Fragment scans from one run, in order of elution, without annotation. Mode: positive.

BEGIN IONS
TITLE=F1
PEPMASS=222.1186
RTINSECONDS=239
87.0989 39
99.0447 50
129.0574 66
182.1203 45
200.1471 98
203.1353 63
205.0414 73
205.1226 89
205.1474 52
211.0975 82
219.0839 68
222.1204 100
END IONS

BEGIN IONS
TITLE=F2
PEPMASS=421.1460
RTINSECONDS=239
141.0872 12
180.9950 16
181.0457 9
211.0894 10
225.1821 10
269.1767 15
277.2148 14
294.1388 10
305.0815 10
315.1256 12
327.1151 9
330.0562 10
331.2263 9
335.1772 18
401.2184 11
403.2963 10
419.1534 16
419.2343 100
END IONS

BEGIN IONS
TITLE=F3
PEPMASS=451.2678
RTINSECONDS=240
183.0715 6
223.1265 7
225.1073 7
235.0914 5
237.1104 27
238.1132 6
239.1188 7
333.1907 6
335.1780 13
347.1367 6
349.1974 9
393.2373 7
431.2637 8
433.2411 6
434.2586 6
449.2094 23
449.2486 31
451.2612 100
END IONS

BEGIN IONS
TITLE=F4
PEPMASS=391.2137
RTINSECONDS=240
167.0379 51
193.1639 43
195.0928 41
197.1132 47
209.1112 40
233.0847 41
233.1006 53
235.1310 40
249.1094 40
259.0923 56
267.1336 40
312.1660 54
333.1886 39
355.1753 41
357.1500 43
373.1591 57
373.2305 49
389.1976 100
END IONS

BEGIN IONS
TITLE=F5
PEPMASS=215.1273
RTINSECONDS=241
99.0457 42
101.0597 100
111.0469 55
112.0462 30
129.0454 71
129.0554 84
147.0628 42
157.1022 36
181.1096 33
195.0690 25
197.1218 36
199.1388 43
200.1418 32
END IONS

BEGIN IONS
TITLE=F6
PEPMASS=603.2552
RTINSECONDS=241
261.0554 2
261.1072 21
262.1138 5
363.1563 3
363.1769 3
365.1355 100
365.1888 5
366.1407 17
367.1497 8
367.1855 3
END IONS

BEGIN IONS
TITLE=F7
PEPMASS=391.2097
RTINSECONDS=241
163.0737 6
169.0896 5
169.1240 4
183.1127 6
187.0512 7
195.1373 4
202.0620 4
227.1661 6
229.1256 5
234.0849 5
277.1509 4
278.2083 5
293.2154 5
339.1780 5
373.2176 5
374.2162 5
389.1991 12
391.2093 100
END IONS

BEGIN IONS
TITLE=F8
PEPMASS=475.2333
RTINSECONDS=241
105.0359 5
163.0759 100
164.0579 3
164.0778 5
234.0840 2
239.0930 9
239.1277 26
240.1360 2
261.0528 3
261.1101 35
262.1123 9
331.0744 2
365.1222 2
439.7593 3
458.2396 3
459.3007 2
473.2341 4
473.2745 4
END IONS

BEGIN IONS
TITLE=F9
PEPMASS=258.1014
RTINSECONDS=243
95.0446 10
104.0732 16
106.0342 12
125.0964 10
134.0217 12
163.0459 26
163.0773 100
164.0788 27
165.0781 28
178.9828 18
187.0704 10
195.1106 12
223.1721 18
228.0765 10
239.1288 12
239.2260 11
240.1633 11
258.0988 15
END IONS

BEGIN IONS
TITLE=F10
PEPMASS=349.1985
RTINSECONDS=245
127.0735 3
167.0678 5
175.0763 3
191.1040 3
223.1361 5
224.0974 3
232.1301 3
245.0414 3
249.0672 3
250.7361 3
257.1566 5
293.2069 3
327.1401 4
329.2112 7
331.1775 3
333.2040 3
347.1760 7
349.1992 100
END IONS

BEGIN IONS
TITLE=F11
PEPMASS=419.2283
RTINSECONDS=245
126.0991 16
175.0948 23
181.0516 15
189.1043 22
213.1014 37
227.1264 78
228.1295 27
231.1217 92
245.1408 72
261.0882 40
261.1141 83
279.0801 16
383.2157 30
401.2226 100
402.1767 20
402.2125 48
403.2135 22
417.2352 21
END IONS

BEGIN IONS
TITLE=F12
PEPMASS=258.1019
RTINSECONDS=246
105.0333 21
117.0929 27
160.9437 16
160.9934 30
163.0731 84
164.0493 19
164.0829 100
165.0890 27
177.0882 18
196.9845 18
197.0127 62
212.1974 22
215.0216 61
233.0362 19
239.1276 31
239.1692 17
240.1338 66
241.1412 18
END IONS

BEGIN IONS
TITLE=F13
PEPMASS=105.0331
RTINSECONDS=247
104.9663 12
105.0338 100
105.2952 4
105.5251 3
END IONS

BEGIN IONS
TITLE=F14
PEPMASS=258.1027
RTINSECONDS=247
99.0785 32
117.0671 25
118.0917 42
145.0742 24
164.0731 71
165.0712 34
173.0919 24
183.1027 32
197.0127 29
201.0014 34
211.1306 24
215.0177 58
219.0948 26
223.0790 26
239.1258 100
240.1077 62
240.1454 44
258.1054 36
END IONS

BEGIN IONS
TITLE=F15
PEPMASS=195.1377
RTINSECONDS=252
95.0850 23
107.0829 18
119.0782 23
149.1226 19
159.1224 22
167.0761 14
167.0976 17
176.0647 6
177.1630 18
195.1354 100
END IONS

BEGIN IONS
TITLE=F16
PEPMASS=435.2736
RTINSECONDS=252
127.0757 12
167.0727 22
168.1024 17
233.0771 21
249.1369 16
257.1453 13
261.1154 12
275.0842 35
291.1902 18
293.1230 17
317.1251 16
334.1773 13
363.2110 13
377.2168 15
401.2215 13
417.2141 13
418.2313 20
433.2398 100
END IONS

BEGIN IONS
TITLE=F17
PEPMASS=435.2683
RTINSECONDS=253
81.0702 15
99.0116 14
123.0846 12
133.0602 14
165.1323 12
202.1269 13
208.0780 16
233.0866 17
267.1573 13
296.1225 14
347.1134 18
359.1726 14
381.2253 15
402.2188 15
417.1883 18
417.2473 14
433.1442 22
433.2217 100
END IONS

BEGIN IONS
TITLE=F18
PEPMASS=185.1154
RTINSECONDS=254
93.0683 9
98.0342 6
107.0933 9
125.0775 15
125.0979 9
166.0944 12
166.1709 12
167.1019 9
185.1127 100
END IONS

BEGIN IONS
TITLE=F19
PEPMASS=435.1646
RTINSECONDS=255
167.0638 4
207.1371 3
226.0707 5
227.1322 14
235.0679 4
235.1009 3
235.1293 12
236.1373 5
245.1407 18
246.1439 6
293.1393 3
295.1497 3
377.1552 13
415.2327 7
417.2244 3
433.1715 5
433.2279 29
435.1653 100
END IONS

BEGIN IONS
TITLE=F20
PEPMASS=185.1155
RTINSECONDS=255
107.0515 11
115.0725 6
139.1144 6
149.0935 6
163.1152 10
167.0981 10
167.1447 14
185.1169 100
END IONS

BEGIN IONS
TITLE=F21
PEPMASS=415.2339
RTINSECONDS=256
93.0680 2
97.1038 13
125.0938 10
171.0981 6
171.1202 3
189.1106 14
191.1018 3
225.1191 4
227.0656 3
227.1301 20
235.1316 3
257.1283 3
261.1088 7
270.0748 3
397.2329 5
398.2282 3
413.1727 3
415.2310 100
END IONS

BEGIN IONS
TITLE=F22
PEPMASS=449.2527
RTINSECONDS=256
171.1048 12
189.1121 31
227.1299 79
233.0900 15
245.1385 97
246.1167 10
309.1715 9
391.2153 9
397.2293 9
415.2000 24
415.2407 64
416.2491 14
431.2622 9
433.2516 17
447.1685 13
447.2382 26
447.2767 16
449.2476 100
END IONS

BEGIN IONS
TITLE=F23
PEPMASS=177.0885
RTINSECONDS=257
89.0378 4
95.0876 4
172.8833 7
177.0859 100
END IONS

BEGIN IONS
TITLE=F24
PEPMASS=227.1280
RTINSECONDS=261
109.0965 21
123.1238 8
125.0958 53
127.0592 28
127.1142 20
135.0800 32
138.1167 29
149.0535 17
150.0645 16
151.1077 26
186.1642 26
189.0914 25
193.0919 28
203.1096 42
209.1073 24
209.1517 100
END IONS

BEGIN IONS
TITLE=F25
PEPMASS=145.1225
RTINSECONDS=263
122.0236 5
127.0677 8
127.1093 18
145.1203 100
END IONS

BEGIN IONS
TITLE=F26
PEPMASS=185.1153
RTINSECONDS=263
125.0920 25
167.0699 20
167.0948 17
169.0992 13
185.1140 100
END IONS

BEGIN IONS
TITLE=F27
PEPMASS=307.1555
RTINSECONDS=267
124.0188 11
137.0974 8
161.1102 7
163.1084 7
177.1353 6
192.1052 8
193.0848 8
193.1295 9
245.1559 8
249.0861 7
249.1580 7
270.2219 9
273.1837 7
275.0725 7
289.1503 13
291.1928 7
305.1796 13
307.1544 100
END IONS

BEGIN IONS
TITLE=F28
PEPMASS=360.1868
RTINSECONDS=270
95.0787 13
106.0271 13
115.0934 13
149.0552 22
151.1020 17
163.0745 100
189.0899 12
191.0825 14
195.1062 15
211.0692 14
212.0757 13
264.1335 19
291.1186 18
324.1154 12
325.1931 13
344.1447 22
344.2393 16
345.2072 13
END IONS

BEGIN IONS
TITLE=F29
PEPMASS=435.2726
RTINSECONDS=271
121.0270 3
121.0768 3
171.1009 3
227.1227 3
234.0722 3
241.1398 3
249.1427 3
281.1729 5
335.2025 3
337.1013 2
350.1703 3
415.2271 4
416.2264 3
417.2287 3
419.2168 3
433.2298 19
433.2595 24
435.2714 100
END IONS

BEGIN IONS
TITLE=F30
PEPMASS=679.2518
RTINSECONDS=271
195.0997 2
267.1602 3
335.1739 3
337.1053 58
338.0958 5
339.1016 3
353.2433 4
363.1822 3
363.2148 2
364.9893 4
365.0391 3
365.1365 100
365.1971 4
366.1387 21
367.1478 5
367.2173 3
408.2482 2
677.3448 2
END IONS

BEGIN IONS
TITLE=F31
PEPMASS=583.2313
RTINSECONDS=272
201.1284 9
205.1150 7
227.1288 10
267.1520 15
283.1248 10
323.1600 8
337.1066 25
351.1385 7
403.1357 7
431.9398 7
463.1754 9
465.1965 10
523.2133 17
524.2397 7
580.3597 10
581.3099 19
581.3494 11
583.2360 100
END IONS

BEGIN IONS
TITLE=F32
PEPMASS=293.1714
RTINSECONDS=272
93.0607 14
97.0976 12
110.0670 14
119.0791 12
123.0412 16
125.0492 12
125.0993 18
163.1149 15
166.0998 20
183.1097 35
201.1630 11
236.1292 11
241.1607 13
275.1973 25
276.1775 12
277.2287 27
291.1972 12
293.1712 100
END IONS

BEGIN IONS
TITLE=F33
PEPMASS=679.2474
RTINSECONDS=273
161.0956 4
181.0511 3
243.0881 2
333.1720 4
337.1049 56
337.1497 3
338.0518 3
338.1068 19
353.2325 2
365.1356 100
366.1422 21
367.1490 6
677.3185 3
677.4019 5
END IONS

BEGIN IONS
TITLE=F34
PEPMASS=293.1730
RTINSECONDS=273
91.0522 52
123.1232 61
126.9920 56
135.1147 54
139.0458 50
151.0647 92
175.1077 47
179.1437 59
180.1136 47
183.1007 65
191.1087 47
217.1899 49
234.1566 58
235.1358 62
249.1405 51
275.2103 58
277.2232 100
291.1686 79
END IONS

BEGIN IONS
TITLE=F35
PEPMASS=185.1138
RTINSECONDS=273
84.9187 3
85.0648 10
105.0197 14
108.9094 7
123.0883 11
127.1078 5
141.0964 12
149.1353 12
156.0948 14
167.0816 8
167.1033 11
185.1113 100
END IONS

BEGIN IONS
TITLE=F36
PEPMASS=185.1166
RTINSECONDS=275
111.0851 100
145.0802 99
145.1245 76
149.1342 57
167.0471 43
END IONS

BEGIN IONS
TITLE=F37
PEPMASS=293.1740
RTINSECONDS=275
109.0994 45
111.0734 35
149.0938 28
149.1128 37
153.0919 63
154.0836 35
179.1293 37
181.0871 41
193.1287 36
209.0387 33
211.1227 28
215.0502 39
223.1278 29
231.1563 34
275.2050 48
277.1806 31
277.2221 100
291.1387 38
END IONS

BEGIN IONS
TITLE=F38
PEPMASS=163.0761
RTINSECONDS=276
104.9802 7
105.0303 25
107.0684 7
108.0741 8
163.0781 100
END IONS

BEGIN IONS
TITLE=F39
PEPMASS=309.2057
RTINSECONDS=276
95.0885 7
105.0378 7
109.1061 7
123.0377 7
135.0795 9
154.0656 8
191.0754 12
223.1367 8
239.0181 9
249.1389 8
249.1733 8
252.1034 7
291.1642 10
293.1750 10
293.2145 10
307.1339 11
307.1941 32
309.2024 100
END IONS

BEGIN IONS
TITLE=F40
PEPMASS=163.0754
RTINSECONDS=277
105.0325 20
106.0320 12
163.0776 100
END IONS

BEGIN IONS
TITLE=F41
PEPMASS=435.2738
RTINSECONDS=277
105.0361 3
133.1107 4
143.1117 3
183.0905 5
189.0733 3
225.0908 3
227.1262 4
233.0736 6
268.1619 3
291.1316 3
293.1677 3
319.1927 4
336.1903 4
340.2191 3
415.2780 3
417.2293 3
433.2361 20
435.2736 100
END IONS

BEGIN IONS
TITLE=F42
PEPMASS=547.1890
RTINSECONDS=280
233.0777 11
245.1348 7
261.1047 4
333.1699 4
335.1549 7
335.1906 5
336.1913 4
337.0197 4
337.1035 100
338.1058 20
339.1036 5
347.1763 5
415.2404 5
467.2730 4
527.3074 6
545.2220 5
545.2540 5
545.3063 8
END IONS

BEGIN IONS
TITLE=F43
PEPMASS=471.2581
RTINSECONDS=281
95.0817 26
97.1042 18
163.1084 21
183.0980 36
185.1146 24
227.1182 69
228.1277 24
233.0758 19
245.1424 58
261.1111 100
262.1147 19
283.1580 40
323.1866 21
435.2876 31
453.2012 32
453.2541 60
454.2288 22
469.1128 18
END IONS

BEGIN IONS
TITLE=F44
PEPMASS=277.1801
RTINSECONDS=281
93.0705 6
95.0806 7
117.0514 6
119.0872 8
149.1140 7
153.0884 6
163.1533 6
175.1134 5
188.9733 7
189.1661 4
193.0856 6
197.0997 5
225.0453 8
240.2317 5
243.2062 4
261.1472 6
275.2891 6
277.1782 100
END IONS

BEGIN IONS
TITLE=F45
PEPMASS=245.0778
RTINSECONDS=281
99.0467 67
111.0070 68
199.0787 74
211.1337 58
215.0253 74
226.1509 72
227.1505 42
229.1286 100
END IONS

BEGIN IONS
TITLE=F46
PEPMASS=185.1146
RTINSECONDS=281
97.0600 11
116.0850 13
144.0871 9
162.0153 10
185.1134 100
END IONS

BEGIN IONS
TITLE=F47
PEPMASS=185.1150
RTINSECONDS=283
138.0932 12
163.9724 7
167.1025 8
185.1144 100
END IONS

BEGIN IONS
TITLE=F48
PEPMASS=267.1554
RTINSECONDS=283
97.9717 5
99.0428 5
166.0881 4
184.0749 7
188.0857 5
189.1365 5
194.1082 5
201.0911 5
205.1206 5
207.1503 6
220.1364 5
233.1579 5
245.0703 4
249.1498 11
249.1961 5
251.1763 5
265.1442 7
267.1545 100
END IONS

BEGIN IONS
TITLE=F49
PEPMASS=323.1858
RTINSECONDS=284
95.0498 10
105.0362 10
123.0398 10
125.0540 13
129.0582 10
171.1252 11
199.1853 13
209.0813 12
260.2099 10
265.2511 26
277.1759 14
287.1696 16
289.1771 21
304.1455 11
307.1863 22
321.1589 32
321.2029 19
323.1810 100
END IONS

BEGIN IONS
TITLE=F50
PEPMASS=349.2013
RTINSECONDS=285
118.0487 13
151.0989 15
173.1148 14
173.1396 19
185.1175 14
211.0942 22
235.0983 26
251.1363 19
295.2231 15
313.2098 16
316.2134 14
329.2120 14
333.2096 14
347.1457 31
347.1795 18
347.2214 21
347.2619 14
349.2044 100
END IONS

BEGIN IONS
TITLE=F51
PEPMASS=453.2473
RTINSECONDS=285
119.0870 7
121.1030 6
137.0904 6
143.1017 9
181.1204 7
215.0689 9
227.1281 13
229.1547 6
243.0603 7
263.1805 7
280.0999 7
298.1335 7
371.0113 7
371.1680 7
433.2660 9
434.2364 7
451.2710 48
453.2465 100
END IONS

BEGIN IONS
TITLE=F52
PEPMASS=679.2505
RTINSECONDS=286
180.0903 2
227.1284 2
335.1675 2
335.2148 2
336.2262 3
337.0526 3
337.1046 50
338.0368 2
338.0761 3
338.1112 12
347.1676 2
365.1379 100
365.1916 4
366.1311 23
367.1496 6
367.2168 2
677.3343 4
677.3874 6
END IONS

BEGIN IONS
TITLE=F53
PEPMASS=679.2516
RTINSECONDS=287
163.0689 2
331.1621 2
337.1051 46
338.1101 9
339.1021 2
365.1366 100
365.2343 3
366.1365 21
366.1905 3
367.1501 3
367.2082 3
677.3672 6
END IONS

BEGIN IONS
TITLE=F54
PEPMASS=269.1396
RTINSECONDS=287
100.0476 56
113.0975 48
125.0899 28
141.1332 46
163.1438 38
193.1203 57
197.0897 24
225.2190 41
226.0751 31
247.0896 22
249.1081 35
250.1425 29
251.1816 59
252.1933 28
253.1507 34
253.1838 55
267.0992 22
267.1562 100
END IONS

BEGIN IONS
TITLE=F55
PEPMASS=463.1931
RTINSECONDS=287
123.0407 6
189.0934 7
227.1352 11
233.0833 27
249.0647 7
255.1624 7
261.1053 8
267.1527 7
293.1648 9
346.9938 7
347.1039 12
410.3591 7
425.2397 7
435.1531 8
443.2499 15
444.2550 10
461.2523 43
463.1898 100
END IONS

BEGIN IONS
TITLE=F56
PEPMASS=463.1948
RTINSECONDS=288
125.1009 9
167.0956 6
207.1463 6
227.1281 7
233.0805 9
234.1189 7
255.1649 13
256.1730 7
273.1645 16
305.1278 6
333.1774 7
347.0865 8
409.2768 6
417.2523 7
443.2468 9
461.1684 8
461.2525 15
463.1994 100
END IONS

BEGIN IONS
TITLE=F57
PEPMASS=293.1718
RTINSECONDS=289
99.0785 24
125.0948 30
165.0971 26
177.1306 23
179.1093 28
183.0931 24
189.0714 30
193.1539 26
195.1048 22
196.0560 24
209.1193 23
215.0225 21
253.0922 24
263.1113 23
276.1412 25
291.1533 33
291.2098 26
293.1717 100
END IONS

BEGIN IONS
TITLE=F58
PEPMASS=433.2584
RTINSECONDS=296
137.0402 67
152.0369 57
189.1110 96
199.1115 67
201.0947 73
211.1386 61
216.1434 67
227.1302 74
233.0796 71
241.0801 69
260.1027 71
267.1140 54
277.1798 63
316.1380 57
377.3332 54
413.2531 58
416.2207 55
431.2294 100
END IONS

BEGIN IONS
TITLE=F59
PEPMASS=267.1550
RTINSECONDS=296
97.0685 9
155.1167 8
159.1206 9
163.0747 8
167.0954 9
171.1234 9
190.1666 4
191.1072 9
215.0136 9
247.1905 10
249.1225 9
249.1390 12
249.1902 4
251.1652 16
264.2380 5
267.1533 100
END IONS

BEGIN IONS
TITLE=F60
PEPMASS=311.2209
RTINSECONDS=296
95.0769 20
105.0332 27
121.1042 27
125.0987 27
145.0968 19
161.0956 28
163.1113 20
175.0933 30
215.1305 22
251.1972 35
253.0952 23
275.1871 26
291.1935 31
293.1899 47
293.2141 67
295.2146 29
309.1875 46
311.2164 100
END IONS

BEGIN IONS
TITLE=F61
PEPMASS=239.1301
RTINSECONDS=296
105.0147 10
105.0357 25
117.0849 37
119.0693 19
131.9704 14
139.1073 9
163.0246 14
163.0699 100
164.8822 5
165.0569 9
169.0894 5
173.0140 15
181.0668 17
192.9741 6
217.0082 5
221.1251 8
221.1744 19
223.1445 10
END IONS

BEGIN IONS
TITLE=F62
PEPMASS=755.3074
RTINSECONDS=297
153.0860 5
177.0838 6
183.0895 5
249.1079 6
253.1599 7
272.1825 6
365.1362 9
437.2065 6
455.2024 10
515.2225 10
575.1721 7
635.2737 8
695.2164 9
695.2632 19
695.2902 18
696.3007 6
753.4033 10
755.3091 100
END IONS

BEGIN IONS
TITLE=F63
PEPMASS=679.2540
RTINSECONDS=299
227.1287 2
333.1749 5
335.2177 6
336.2169 3
337.1050 77
337.1912 3
337.2333 3
338.0870 9
338.1103 9
339.1159 3
339.2346 3
363.1716 3
365.0258 2
365.1353 100
366.1354 22
367.1612 2
677.3240 4
677.3821 5
END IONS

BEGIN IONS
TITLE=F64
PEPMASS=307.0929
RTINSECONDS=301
95.0900 47
121.0542 27
123.0306 35
133.0935 37
164.1061 26
168.1069 29
191.1089 45
202.8709 24
211.1546 24
221.0969 35
231.0333 40
255.1732 31
263.0742 31
288.1859 24
291.2019 100
305.1355 36
305.1788 49
305.2130 58
END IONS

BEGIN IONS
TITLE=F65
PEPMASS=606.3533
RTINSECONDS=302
189.1104 32
213.1129 52
227.1277 40
337.1070 43
365.1293 50
366.1396 39
383.2082 55
397.1971 25
397.2290 38
401.2241 100
402.2246 31
415.2359 33
553.2992 25
571.3126 87
572.3058 43
589.3401 26
603.3581 23
606.3564 25
END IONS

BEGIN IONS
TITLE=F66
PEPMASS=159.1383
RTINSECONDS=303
85.0708 8
89.0551 11
103.0638 18
103.0742 19
111.1150 22
117.0886 14
123.1151 7
159.1351 100
END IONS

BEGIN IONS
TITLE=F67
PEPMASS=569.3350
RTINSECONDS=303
236.1277 32
261.1170 43
263.1052 40
271.1613 41
274.1383 30
294.1662 32
327.2105 31
333.1704 49
337.1014 41
339.1166 41
397.2160 37
435.2533 36
553.3132 35
566.3239 32
566.3505 32
567.2757 82
567.3267 100
567.3768 86
END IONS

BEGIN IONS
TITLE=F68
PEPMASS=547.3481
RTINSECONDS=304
125.0944 8
189.1062 10
217.1459 8
227.1232 8
231.1055 7
233.0688 35
234.0831 13
245.1299 7
265.1488 6
279.1212 7
337.0508 15
337.1043 100
338.1108 24
371.2496 10
387.2357 10
529.3272 11
530.3101 7
545.3352 22
END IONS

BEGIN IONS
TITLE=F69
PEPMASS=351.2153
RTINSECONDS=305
99.0480 12
165.1200 8
166.0838 9
181.1130 15
195.1032 13
208.1228 9
217.2004 7
220.1110 8
247.0900 7
247.1291 10
249.0233 10
291.1919 10
292.1516 8
316.1433 10
331.1501 10
333.2022 13
349.2043 34
351.2120 100
END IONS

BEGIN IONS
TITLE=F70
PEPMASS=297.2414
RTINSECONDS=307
93.0694 39
111.1235 34
119.0636 29
123.1210 30
125.0813 31
181.1241 40
185.1062 24
195.0982 28
209.1158 26
225.1134 24
255.2306 24
269.2245 24
277.2056 34
278.2208 29
279.2037 34
279.2282 100
295.1328 51
295.1609 36
END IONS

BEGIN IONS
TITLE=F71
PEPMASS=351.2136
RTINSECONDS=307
101.0646 12
125.0534 15
163.0604 15
171.1163 11
177.0657 14
183.1304 14
185.1172 11
205.1229 12
209.1506 13
222.1382 11
235.0862 15
267.1131 15
291.1984 12
311.2623 11
331.1930 19
333.1545 11
349.2013 69
351.2120 100
END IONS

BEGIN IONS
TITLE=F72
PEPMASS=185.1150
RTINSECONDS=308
85.0975 4
97.0976 12
109.0717 10
167.1163 6
181.9556 8
185.1119 100
END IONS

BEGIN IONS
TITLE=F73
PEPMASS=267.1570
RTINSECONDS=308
121.0643 6
126.0537 6
137.1284 3
168.1170 3
179.1785 4
183.0685 4
189.1169 5
209.1061 3
238.1890 4
245.0714 4
247.2347 5
249.1799 5
251.0529 4
251.1730 4
251.1983 4
265.0909 6
265.1821 3
267.1556 100
END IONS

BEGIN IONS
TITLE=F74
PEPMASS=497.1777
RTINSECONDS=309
133.0730 6
149.1012 6
183.0946 7
193.1220 6
213.0716 6
219.1354 8
233.0891 9
249.1822 6
277.0225 7
277.0660 19
278.0682 7
337.1069 18
375.1445 20
464.3005 6
479.2498 7
495.2694 10
495.3034 11
497.1718 100
END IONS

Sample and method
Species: Homo sapiens
Instrument: maXis
This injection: extract: 80% methanol; method: reverse phase C18, positive ESI, maXis II; material: skin swab; treatment: decomposition of donor body outdoors; clinical group: deceased
Project: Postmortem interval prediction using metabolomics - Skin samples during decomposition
